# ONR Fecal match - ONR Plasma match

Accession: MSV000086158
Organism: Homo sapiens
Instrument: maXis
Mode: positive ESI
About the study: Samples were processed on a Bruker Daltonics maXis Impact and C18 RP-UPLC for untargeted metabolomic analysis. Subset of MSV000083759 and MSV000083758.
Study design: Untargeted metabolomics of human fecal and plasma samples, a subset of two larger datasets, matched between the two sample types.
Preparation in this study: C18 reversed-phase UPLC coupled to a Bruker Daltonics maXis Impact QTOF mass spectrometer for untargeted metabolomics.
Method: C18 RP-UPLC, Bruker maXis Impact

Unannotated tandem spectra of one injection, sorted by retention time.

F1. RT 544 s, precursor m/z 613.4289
**major [above 15% of base peak]** 613.430 / 317.174
**minor [below 15%]** 611.914 / 611.406 / 611.334 / 611.270 / 610.445 / 610.401 / 545.340 / 427.358 / 425.337 / 353.166 / 327.227 / 321.241 / 319.227 / 318.184 / 315.153 / 311.297 / 283.267 / 275.165 / 223.096 / 207.137 / 171.106 / 163.074 / 137.056 / 123.044 / 120.090 / 93.074

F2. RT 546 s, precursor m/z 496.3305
**major [above 15% of base peak]** 496.332
**minor [below 15%]** 494.568 / 313.277 / 245.139 / 235.131 / 227.127 / 201.090 / 189.116 / 181.086 / 171.102 / 125.096 / 123.046 / 121.065 / 95.086 / 89.060 / 83.087

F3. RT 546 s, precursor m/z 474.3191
**major [above 15% of base peak]** 474.318 / 472.368 / 471.365 / 349.274
**minor [below 15%]** 307.113 / 161.094

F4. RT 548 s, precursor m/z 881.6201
**major [above 15% of base peak]** 881.621
**minor [below 15%]** 879.572 / 879.524 / 878.580 / 878.525 / 877.642 / 877.516 / 545.342 / 523.360 / 227.128

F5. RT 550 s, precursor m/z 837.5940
**major [above 15% of base peak]** 837.593
**minor [below 15%]** 835.521 / 834.551 / 834.505 / 833.504 / 545.340 / 523.357

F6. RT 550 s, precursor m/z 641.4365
**major [above 15% of base peak]** 641.436 / 545.344 / 283.263
**minor [below 15%]** 639.607 / 639.438 / 638.614 / 638.444 / 546.346 / 523.363 / 345.199 / 312.305 / 311.297 / 295.153 / 284.270 / 189.166

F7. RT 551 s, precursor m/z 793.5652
**major [above 15% of base peak]** 793.566
**minor [below 15%]** 791.521 / 791.422 / 790.559 / 790.507 / 491.316 / 125.061

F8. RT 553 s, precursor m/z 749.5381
**major [above 15% of base peak]** 749.537 / 747.502
**minor [below 15%]** 747.474 / 747.412 / 746.497 / 449.285 / 216.923 / 125.097

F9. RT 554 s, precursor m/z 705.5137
**major [above 15% of base peak]** 705.512 / 703.469
**minor [below 15%]** 702.484 / 686.533 / 540.458 / 363.257 / 97.067

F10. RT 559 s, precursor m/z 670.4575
**major [above 15% of base peak]** 670.458
**minor [below 15%]** 668.439 / 667.441 / 667.347 / 415.225 / 401.234 / 312.297 / 311.298 / 309.166 / 283.262 / 109.101

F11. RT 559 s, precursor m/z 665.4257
**major [above 15% of base peak]** 665.426 / 663.451 / 662.472 / 311.293
**minor [below 15%]** 663.356 / 607.419 / 524.509 / 505.338 / 491.343 / 477.325 / 312.300 / 283.262 / 136.060 / 121.103

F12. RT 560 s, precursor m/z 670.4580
**major [above 15% of base peak]** 670.457
**minor [below 15%]** 668.622 / 668.490 / 668.424 / 667.431 / 506.351 / 401.219 / 399.208 / 395.197 / 390.233 / 312.308 / 311.296 / 283.262 / 237.107 / 227.125 / 175.129 / 159.115 / 151.109 / 79.053
